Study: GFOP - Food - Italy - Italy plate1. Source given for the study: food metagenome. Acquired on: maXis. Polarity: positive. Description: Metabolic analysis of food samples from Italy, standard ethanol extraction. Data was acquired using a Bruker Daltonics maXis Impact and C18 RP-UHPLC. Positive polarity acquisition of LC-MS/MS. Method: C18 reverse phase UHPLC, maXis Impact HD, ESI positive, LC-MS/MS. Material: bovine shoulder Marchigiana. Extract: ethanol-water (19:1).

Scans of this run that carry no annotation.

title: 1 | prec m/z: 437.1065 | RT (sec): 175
       mass  Height [%]
-----------------------
   108.0457        11.6
   124.0867        40.4
   156.0096        38.8
   180.0421         8.3
   186.0337        17.6
   204.0417        63.4
   279.0906       100.0
   280.0952        21.4
   285.0713         8.8
   298.0660        19.6
   317.0366        27.8
   318.0396        10.2
   335.0494        90.2
   336.0518        16.4
   353.0604        49.5
   354.0576        17.6
   371.0702        98.7
   372.0704        11.7
END

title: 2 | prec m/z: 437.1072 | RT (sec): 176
       mass  Height [%]
-----------------------
   108.0436        13.8
   124.0863        23.9
   156.0114        44.8
   158.0062         7.6
   186.0323        18.1
   198.0528         8.4
   204.0445        51.9
   213.1149         8.5
   279.0903        75.2
   280.0954        13.2
   298.0633        21.9
   317.0381        36.0
   335.0489        71.3
   336.0474        11.5
   353.0588        63.2
   354.0616        10.7
   371.0705       100.0
   372.0710        10.2
END

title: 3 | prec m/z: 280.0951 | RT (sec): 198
       mass  Height [%]
-----------------------
   108.0444        60.1
   109.0471         6.3
   120.0830         6.2
   122.0690         6.6
   124.0874       100.0
   125.0703         6.4
   156.0117        45.0
   186.0318        17.3
   187.0355         5.5
   204.0419        24.5
   213.1126        19.7
END

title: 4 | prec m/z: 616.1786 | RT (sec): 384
       mass  Height [%]
-----------------------
   455.9863        11.3
   475.9876         8.2
   477.9840        22.3
   540.0060        25.7
   557.1569        24.2
   616.1763       100.0
END

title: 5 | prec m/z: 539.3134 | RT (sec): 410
       mass  Height [%]
-----------------------
    86.0964         3.0
   104.1066        30.0
   125.0005         5.0
   146.9806         7.6
   184.0729       100.0
   337.2756         7.0
   483.2481        38.2
   484.2522         6.9
   526.3320         3.4
END

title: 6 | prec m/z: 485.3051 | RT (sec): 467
       mass  Height [%]
-----------------------
   120.9648         4.9
   145.9974         6.0
   154.9430         4.4
   176.9906        24.5
   184.0753         4.9
   341.3046         5.3
   365.3045         6.4
   427.2584        11.1
   445.2701       100.0
   446.2769        15.8
   461.2279         4.8
END

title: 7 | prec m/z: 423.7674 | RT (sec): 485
       mass  Height [%]
-----------------------
    85.0288       100.0
   144.1037        16.1
   267.2647         5.3
   369.2985        14.4
END

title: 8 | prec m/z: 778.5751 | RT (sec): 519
       mass  Height [%]
-----------------------
    86.0960         2.0
   124.9992         1.4
   146.9817        13.7
   184.0733       100.0
   185.0776         5.1
   575.5029         5.6
   576.5073         2.4
   597.4857        10.9
   598.4894         3.6
   717.4788         1.1
   721.4791        11.8
   722.4817         5.8
   776.5537         1.3
   778.5762         1.4
END

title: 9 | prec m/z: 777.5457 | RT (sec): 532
       mass  Height [%]
-----------------------
    86.0963         7.3
   146.9814        79.0
   164.9925         2.7
   184.0731       100.0
   185.0776         3.8
   263.2358         2.1
   441.2393         2.3
   465.2409         5.0
   502.3270         3.2
   524.3131         2.2
   575.5044        32.8
   576.5073         9.3
   597.4861        70.3
   598.4902        19.7
   599.4990         3.0
   721.4791        76.6
   722.4804        22.4
   723.4856         3.5
END

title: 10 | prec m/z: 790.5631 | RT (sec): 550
       mass  Height [%]
-----------------------
    86.0983         2.0
   124.9994         2.4
   146.9819        25.5
   184.0735       100.0
   185.0770        11.8
   186.0780         3.7
   279.2682         8.6
   502.3291         1.7
   583.5098         4.3
   584.5119         2.1
   605.4916        11.7
   606.4941         4.2
   607.4978         1.9
   729.4842        47.6
   730.4874        22.5
   731.4895         6.2
   788.5554        36.1
   790.5627         8.4
END

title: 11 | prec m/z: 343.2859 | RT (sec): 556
       mass  Height [%]
-----------------------
    86.0969         8.7
    95.0838         3.9
   124.9993        25.1
   184.0724       100.0
   185.0766         9.2
   264.2702        52.5
   265.2737        10.0
END

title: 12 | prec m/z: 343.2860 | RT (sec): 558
       mass  Height [%]
-----------------------
    86.0970        17.9
   125.0009        24.5
   166.0633         4.6
   184.0726       100.0
   185.0733         7.6
   256.2681         5.0
   264.2686        77.9
   265.2740        16.8
END

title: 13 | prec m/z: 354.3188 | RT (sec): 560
       mass  Height [%]
-----------------------
    61.0129         3.2
    86.0973        10.5
    96.0817         2.3
    98.9841         3.3
   124.9989        19.7
   184.0724       100.0
   185.0760         7.8
   256.2648         4.8
   264.2690        71.3
   265.2715        13.3
END

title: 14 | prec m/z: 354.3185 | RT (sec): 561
       mass  Height [%]
-----------------------
    82.0629         3.5
    86.0968         5.9
    98.9861         3.3
   124.9996        19.1
   184.0730       100.0
   185.0773         3.1
   256.2581         2.3
   264.2685        67.9
   265.2696        14.7
END

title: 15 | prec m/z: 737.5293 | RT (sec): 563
       mass  Height [%]
-----------------------
   109.1004         1.3
   184.0736       100.0
   185.0757         6.1
   186.0784         1.4
   280.3051         1.2
   293.2827         3.0
   313.2721         3.6
   359.2589        11.3
   360.2653         3.0
   361.2725         3.3
   363.2871         2.4
   378.2815         3.6
   595.4958         1.2
   597.4839         1.2
   599.5029        13.0
   600.5071         2.4
   679.4686         1.4
   734.5498         1.6
END

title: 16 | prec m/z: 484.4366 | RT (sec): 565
       mass  Height [%]
-----------------------
    85.0286        27.5
   144.1010        11.1
   425.3569        14.8
   426.3627         8.2
   484.4367       100.0
END

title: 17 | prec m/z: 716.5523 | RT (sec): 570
       mass  Height [%]
-----------------------
    86.0961         1.4
   146.9813         1.1
   184.0730       100.0
   185.0762         6.2
   239.2355         2.0
   263.2410         1.4
   282.2861         1.0
   313.2756         1.1
   337.2748         3.1
   364.2966         1.4
   575.5043        22.9
   576.5062        10.3
   577.5161         1.4
   714.5139         1.1
   716.5592         6.2
END

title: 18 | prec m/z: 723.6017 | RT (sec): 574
       mass  Height [%]
-----------------------
   184.0732         4.8
   203.1788         1.0
   266.2838         1.1
   279.2682         1.3
   361.2741         8.4
   362.2781         2.0
   364.2622         1.9
   583.5112         1.0
   666.4843         0.5
   723.6018       100.0
END

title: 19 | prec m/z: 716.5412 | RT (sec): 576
       mass  Height [%]
-----------------------
    86.0980         1.1
    95.0882         1.1
   109.1007         1.3
   123.1170         1.3
   124.9981         1.5
   184.0734       100.0
   185.0766         6.4
   239.2358         1.8
   263.2389         1.0
   306.2812         1.9
   313.2740         1.4
   337.2760         1.7
   575.5044        36.2
   576.5084        14.7
   577.5135         3.9
END

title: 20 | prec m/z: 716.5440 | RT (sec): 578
       mass  Height [%]
-----------------------
   184.0731       100.0
   185.0766         6.3
   239.2373         1.3
   263.2384         1.5
   313.2737         1.2
   337.2734         2.2
   575.5037        28.1
   576.5074        10.3
   577.5097         2.9
END

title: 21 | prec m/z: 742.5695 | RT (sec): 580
       mass  Height [%]
-----------------------
   109.1026         1.5
   124.9997         1.9
   164.0067         1.9
   184.0732       100.0
   185.0770         4.5
   186.0788         1.9
   263.2345         1.9
   265.2527         1.6
   306.2812         2.8
   337.2720         1.5
   363.2904         1.7
   599.4983         1.4
   601.5206        19.2
   602.5246         8.8
   603.5344        26.0
   604.5400         7.4
   703.4696         2.8
   742.5770         5.4
END

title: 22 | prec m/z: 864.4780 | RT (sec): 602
       mass  Height [%]
-----------------------
   102.0916         2.9
   104.1098         2.7
   146.9804         2.7
   184.0735        14.4
   264.2692         3.5
   268.0050         2.6
   289.9845         5.0
   303.9828         4.7
   305.9800       100.0
   306.9818        19.3
   307.9831         7.7
   322.0201         3.3
   601.5211         3.4
   603.5394         7.0
   626.2598         3.4
   627.2535         3.0
   864.4832        71.6
END

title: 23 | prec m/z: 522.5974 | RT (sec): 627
       mass  Height [%]
-----------------------
   184.0736        49.3
   268.3011         3.4
   522.5973       100.0
END

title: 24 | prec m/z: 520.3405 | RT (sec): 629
       mass  Height [%]
-----------------------
   184.0738       100.0
   517.3726         7.0
   520.3395         6.7
END

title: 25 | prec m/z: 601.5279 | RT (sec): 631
       mass  Height [%]
-----------------------
   557.5018        10.0
   601.5274       100.0
END

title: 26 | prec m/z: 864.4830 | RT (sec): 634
       mass  Height [%]
-----------------------
   104.1056         5.4
   146.9805         2.4
   184.0720         3.3
   289.9871         7.5
   303.9871         7.0
   305.9806       100.0
   306.9844        26.5
   307.9867         5.7
   595.4763         2.4
   603.5385         4.5
   604.5362         3.3
   626.2483         4.8
   719.4584         3.0
   862.4890         5.1
   864.4827        58.6
END

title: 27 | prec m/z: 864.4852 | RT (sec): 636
       mass  Height [%]
-----------------------
   104.1089         4.3
   146.9871         1.9
   184.0754         3.1
   246.9085         2.3
   289.9854         2.0
   303.9904         4.3
   305.9803       100.0
   306.9808        12.1
   307.9838         4.9
   346.0111         2.3
   703.4653         2.0
   704.4808         2.2
   806.5793         2.7
   862.4919         5.4
   864.4827        57.8
END

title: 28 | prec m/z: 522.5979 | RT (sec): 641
       mass  Height [%]
-----------------------
   184.0730        46.2
   270.3148         3.0
   381.3302         4.1
   522.5981       100.0
END

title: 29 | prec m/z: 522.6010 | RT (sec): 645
       mass  Height [%]
-----------------------
   184.0731        26.0
   522.5980       100.0
END

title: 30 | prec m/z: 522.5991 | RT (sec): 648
       mass  Height [%]
-----------------------
   184.0740        23.2
   298.3463         3.0
   299.3597         2.9
   381.3280         3.0
   522.5983       100.0
END

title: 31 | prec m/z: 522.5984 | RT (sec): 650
       mass  Height [%]
-----------------------
   184.0727        24.8
   262.2505         4.8
   381.3344         4.2
   506.4922         4.8
   522.5970       100.0
END

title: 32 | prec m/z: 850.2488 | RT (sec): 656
       mass  Height [%]
-----------------------
   223.0625        24.2
   225.0465         9.1
   281.0513        14.3
   285.0089        12.4
   297.0808        10.6
   299.0624        25.5
   341.0184        12.7
   355.0701       100.0
   356.0710        32.8
   357.0670        19.5
   359.0276        25.6
   360.0323         9.5
   361.0289         7.1
   371.0999        38.0
   372.1031        18.8
   373.0830         8.9
   429.0900        23.8
   430.0914        10.3
END

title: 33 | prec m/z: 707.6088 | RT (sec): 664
       mass  Height [%]
-----------------------
   184.0738         3.3
   597.4822         0.8
   705.5961         2.4
   707.6074       100.0
END

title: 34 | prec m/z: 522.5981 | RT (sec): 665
       mass  Height [%]
-----------------------
   184.0731        12.8
   238.2555         2.4
   250.2509        15.3
   251.2553         2.1
   270.3172         2.8
   522.5983       100.0
END

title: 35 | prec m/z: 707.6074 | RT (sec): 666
       mass  Height [%]
-----------------------
   134.9817         1.2
   184.0736        13.3
   185.0708         1.5
   575.5038         1.6
   597.4857         1.1
   705.4332         1.1
   705.5969        12.1
   707.6077       100.0
END

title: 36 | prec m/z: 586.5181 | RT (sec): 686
       mass  Height [%]
-----------------------
   223.0938         1.6
   586.5186       100.0
END

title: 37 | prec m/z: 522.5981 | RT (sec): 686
       mass  Height [%]
-----------------------
   184.0717        11.1
   381.3295         4.1
   522.6004       100.0
END

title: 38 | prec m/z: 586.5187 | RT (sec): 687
       mass  Height [%]
-----------------------
   585.4455         5.3
   586.4534        10.1
   586.5184       100.0
END

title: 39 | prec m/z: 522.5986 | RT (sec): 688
       mass  Height [%]
-----------------------
   184.0735         4.9
   270.3130         3.0
   522.5975       100.0
END

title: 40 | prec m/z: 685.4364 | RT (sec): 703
       mass  Height [%]
-----------------------
   575.5146         1.6
   685.4359       100.0
END

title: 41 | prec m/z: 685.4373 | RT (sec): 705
       mass  Height [%]
-----------------------
   685.4366       100.0
END

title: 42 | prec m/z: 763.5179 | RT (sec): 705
       mass  Height [%]
-----------------------
   101.0714       100.0
   102.0754         6.6
   120.9677         3.6
   146.9803        29.2
   148.0030         3.2
   184.0735        23.4
   279.2681         8.7
   341.3011         3.0
   559.5181         4.8
   581.4881         7.3
   623.5046         4.8
   627.5425         8.0
   705.4824        39.1
   706.4831        15.2
   707.4875         4.1
   717.4854         3.6
   760.5299         3.6
   761.5383         4.3
END

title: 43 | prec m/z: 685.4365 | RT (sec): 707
       mass  Height [%]
-----------------------
   685.4366       100.0
END

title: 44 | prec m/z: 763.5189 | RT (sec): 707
       mass  Height [%]
-----------------------
    98.0721         1.7
   101.0712       100.0
   102.0738         5.2
   146.9819        11.6
   184.0728        13.4
   185.0775         1.1
   279.2675         2.2
   387.2912         1.2
   559.5167         2.1
   581.4958         1.4
   607.3912         1.5
   608.4044         1.1
   623.5018         1.6
   627.5328         3.3
   664.3162         1.1
   705.4863        14.2
   706.4930         3.9
   717.4841         1.2
END

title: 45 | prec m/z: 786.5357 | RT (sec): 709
       mass  Height [%]
-----------------------
   123.0889         8.8
   124.0864       100.0
   125.0829        30.9
   126.0949         5.1
   127.0832         4.6
   146.9808        10.7
   164.0075        12.3
   184.0734        43.8
   495.2632         5.3
   607.3929         4.8
   627.5347         3.8
   649.5184        11.4
   663.4605         4.8
   664.4575         3.7
   731.5009         9.5
   732.5014         3.8
   783.6373         3.4
   784.5882         4.0
END

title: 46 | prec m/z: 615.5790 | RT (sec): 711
       mass  Height [%]
-----------------------
   613.5567         1.0
   615.5789       100.0
END

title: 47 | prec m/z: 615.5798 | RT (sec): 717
       mass  Height [%]
-----------------------
   559.5220         2.0
   615.5804       100.0
END

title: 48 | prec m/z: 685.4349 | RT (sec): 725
       mass  Height [%]
-----------------------
   615.4949        38.4
   616.4999        17.0
   617.5075         3.9
   683.4357         1.9
   685.4366       100.0
END

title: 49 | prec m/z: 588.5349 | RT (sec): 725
       mass  Height [%]
-----------------------
   587.5496        32.1
   588.5339       100.0
END

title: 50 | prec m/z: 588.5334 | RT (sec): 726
       mass  Height [%]
-----------------------
   587.5488        14.4
   588.5341       100.0
END

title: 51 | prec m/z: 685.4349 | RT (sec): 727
       mass  Height [%]
-----------------------
   615.4993        16.6
   616.4966        13.3
   617.5053         4.5
   683.4541         3.2
   683.6165         2.5
   685.4382       100.0
END

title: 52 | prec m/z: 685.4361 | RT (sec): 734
       mass  Height [%]
-----------------------
   181.0807         2.6
   682.5801         3.0
   685.4369       100.0
END

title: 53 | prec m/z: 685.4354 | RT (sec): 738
       mass  Height [%]
-----------------------
   683.4385         3.2
   685.4376       100.0
END

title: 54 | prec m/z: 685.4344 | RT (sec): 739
       mass  Height [%]
-----------------------
   685.4367       100.0
   685.5513         3.9
END

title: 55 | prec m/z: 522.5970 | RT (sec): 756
       mass  Height [%]
-----------------------
   184.0731         4.0
   270.2813         6.6
   283.2647         4.2
   522.5983       100.0
END

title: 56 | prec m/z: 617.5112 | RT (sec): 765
       mass  Height [%]
-----------------------
   339.2862         8.9
   455.9897         8.1
   477.9912        23.2
   540.0069        16.5
   615.5720        44.2
   617.5138       100.0
END

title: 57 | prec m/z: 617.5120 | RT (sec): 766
       mass  Height [%]
-----------------------
   264.2651        14.7
   393.9742        15.5
   415.9757        18.3
   477.9927        11.6
   540.0062        34.9
   558.0204        15.3
   615.5783        58.4
   617.5120       100.0
END

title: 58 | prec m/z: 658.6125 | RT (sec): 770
       mass  Height [%]
-----------------------
   658.6113       100.0
   658.7272         1.8
END

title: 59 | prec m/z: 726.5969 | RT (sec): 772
       mass  Height [%]
-----------------------
   184.0735         5.7
   363.2902         2.5
   658.6113       100.0
   659.6138        60.7
   660.6202        14.9
   685.4345        27.5
   686.4341         9.6
END

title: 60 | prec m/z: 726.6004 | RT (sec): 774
       mass  Height [%]
-----------------------
   184.0740         4.3
   658.6118       100.0
   659.6183        54.0
   660.6239        11.8
   685.4340        28.3
   686.4355        11.5
   687.4395         3.3
END

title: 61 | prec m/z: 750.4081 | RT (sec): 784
       mass  Height [%]
-----------------------
   145.9972         2.1
   164.0042         2.8
   184.0718         5.0
   279.2704         1.6
   295.8915         2.0
   307.2990         2.2
   705.4886         4.6
   706.4692         1.8
   707.4979         2.7
   708.5045         1.7
   709.3824       100.0
   710.3832        49.4
   711.3796        54.1
   712.3858        12.6
   713.3864         2.2
   748.5246         2.1
END

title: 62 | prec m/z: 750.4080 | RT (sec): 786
       mass  Height [%]
-----------------------
   120.9681         5.8
   121.1009         2.6
   146.9800         2.5
   164.0084        11.7
   184.0724        14.8
   279.2691         2.4
   363.2842         4.0
   693.3421         2.7
   705.4830         8.6
   706.4962         3.6
   707.4905         6.3
   708.4993         5.0
   709.3823       100.0
   710.3844        54.7
   711.3817        46.9
   712.3829        17.7
   713.3870         3.2
   748.5265         8.8
END

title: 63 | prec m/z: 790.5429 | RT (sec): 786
       mass  Height [%]
-----------------------
   120.9660        30.2
   146.9814        28.9
   164.0095        52.6
   184.0731       100.0
   341.3077        16.1
   585.5267         8.1
   603.5318        11.5
   607.5086         9.7
   627.5368        23.7
   628.5369         9.6
   649.5165        76.2
   650.5224        41.6
   651.5294        11.0
   731.4996        62.6
   732.5020        31.5
   747.4975        35.6
   748.4988        19.3
   790.5443        69.1
END

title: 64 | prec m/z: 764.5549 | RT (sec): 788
       mass  Height [%]
-----------------------
   146.9812        19.2
   184.0732       100.0
   185.0772         3.4
   203.1803         3.1
   279.2678         5.8
   330.2761         3.3
   341.3041        18.5
   387.2878         3.5
   559.5099         3.8
   581.4909         3.2
   623.5038         9.1
   624.5076         2.9
   627.5342        59.8
   628.5388        17.2
   705.4830        29.2
   706.4874        13.0
   707.4973         3.3
   764.5566        25.1
END
